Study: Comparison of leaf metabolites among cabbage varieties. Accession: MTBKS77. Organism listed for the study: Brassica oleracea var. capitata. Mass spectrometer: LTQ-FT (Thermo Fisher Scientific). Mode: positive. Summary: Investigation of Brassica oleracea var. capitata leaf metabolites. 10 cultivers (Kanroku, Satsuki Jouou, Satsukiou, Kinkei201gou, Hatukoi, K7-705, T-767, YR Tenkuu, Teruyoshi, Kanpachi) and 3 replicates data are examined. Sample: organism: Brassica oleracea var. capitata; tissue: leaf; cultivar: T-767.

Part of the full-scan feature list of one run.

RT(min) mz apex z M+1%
15.40 610.305 6.6e3 - -
15.44 470.357 2.1e4 - -
15.44 198.185 1.1e4 - -
15.44 380.036 9.9e3 - -
15.47 199.029 9.7e3 - -
15.47 1139.651 6.8e3 - -
15.47 609.235 6.2e3 - -
15.47 1101.762 4.3e3 - -
15.50 1146.752 2.6e4 - -
15.50 1148.760 1.1e4 - -
15.53 199.108 1.0e4 - -
15.53 811.877 8.4e3 - -
15.56 294.263 1.3e4 - -
15.56 308.000 1.1e4 - -
15.62 1118.644 1.4e4 - -
15.62 224.185 1.4e4 - -
15.62 382.029 1.4e4 - -
15.62 1125.684 1.0e4 - -
15.65 143.118 1.2e4 - -
15.65 1118.764 7.6e3 - -
15.68 1147.755 1.9e4 - -
15.71 485.104 3.0e4 - -
15.71 380.022 1.6e4 1 29
15.71 324.207 1.0e4 - -
15.71 199.029 7.9e3 - -
15.74 810.452 7.4e3 - -
15.78 380.028 2.2e4 - -
15.78 195.087 1.5e4 - -
15.78 812.418 1.0e4 - -
15.78 267.236 9.0e3 - -
15.81 376.042 3.0e4 - -
15.81 224.012 9.6e3 - -
15.86 143.118 1.2e4 - -
15.86 610.305 8.6e3 - -
15.89 172.133 5.8e3 - -
15.93 610.260 2.2e4 1 29
15.96 198.185 1.2e4 - -
15.96 274.006 8.8e3 - -
15.96 540.938 6.1e3 - -
15.96 609.238 5.1e3 - -
15.99 1120.727 3.4e4 - -
15.99 381.035 1.7e4 - -
16.02 427.083 1.4e4 - -
16.02 382.029 1.3e4 - -
16.02 1132.736 5.1e3 - -
16.07 1139.649 1.2e4 - -
16.07 612.288 9.3e3 - -
16.11 773.175 2.1e4 - -
16.14 532.159 1.9e4 - -
16.14 224.185 1.6e4 - -
16.14 1118.763 5.9e3 - -
16.21 470.357 2.0e4 - -
16.21 294.263 8.4e3 - -
16.24 1119.646 1.2e4 - -
16.24 267.236 8.5e3 - -
16.29 610.273 1.9e4 - -
16.29 224.185 1.8e4 - -
16.29 1101.735 5.7e3 - -
16.33 1102.621 8.4e3 - -
16.36 811.400 2.0e4 - -
16.36 382.029 1.7e4 - -
16.36 541.280 1.2e4 - -
16.40 199.029 8.7e3 - -
16.40 469.339 6.0e3 - -
16.43 143.118 1.1e4 - -
16.46 540.946 3.2e4 - -
16.46 448.181 1.4e4 - -
16.46 811.901 1.0e4 - -
16.46 172.133 8.7e3 - -
16.51 381.035 2.1e4 - -
16.54 372.127 2.7e4 - -
16.54 142.097 1.0e4 - -
16.57 638.280 1.4e4 - -
16.57 198.185 1.1e4 - -
16.57 379.029 9.7e3 - -
16.57 818.396 6.0e3 - -
16.60 963.376 2.9e4 - -
16.60 987.461 2.3e4 2 72
16.60 223.582 9.4e3 - -
16.63 382.029 1.6e4 - -
16.63 372.119 7.5e3 - -
16.66 541.280 1.3e4 - -
16.66 195.087 1.2e4 - -
16.66 199.029 7.8e3 - -
16.69 625.275 1.5e4 - -
16.69 1104.704 1.2e4 - -
16.69 198.185 8.9e3 - -
16.69 810.453 8.8e3 - -
16.69 1121.730 8.6e3 - -
16.74 376.042 3.3e4 - -
16.74 609.235 4.9e3 - -
16.74 266.235 3.7e3 - -
16.78 359.751 1.2e4 - -
16.78 143.118 1.1e4 - -
16.78 812.418 1.0e4 - -
16.78 266.228 8.4e3 - -
16.81 1146.752 2.4e4 - -
16.81 224.185 1.6e4 - -
16.81 818.412 1.6e4 - -
16.81 195.087 1.5e4 - -
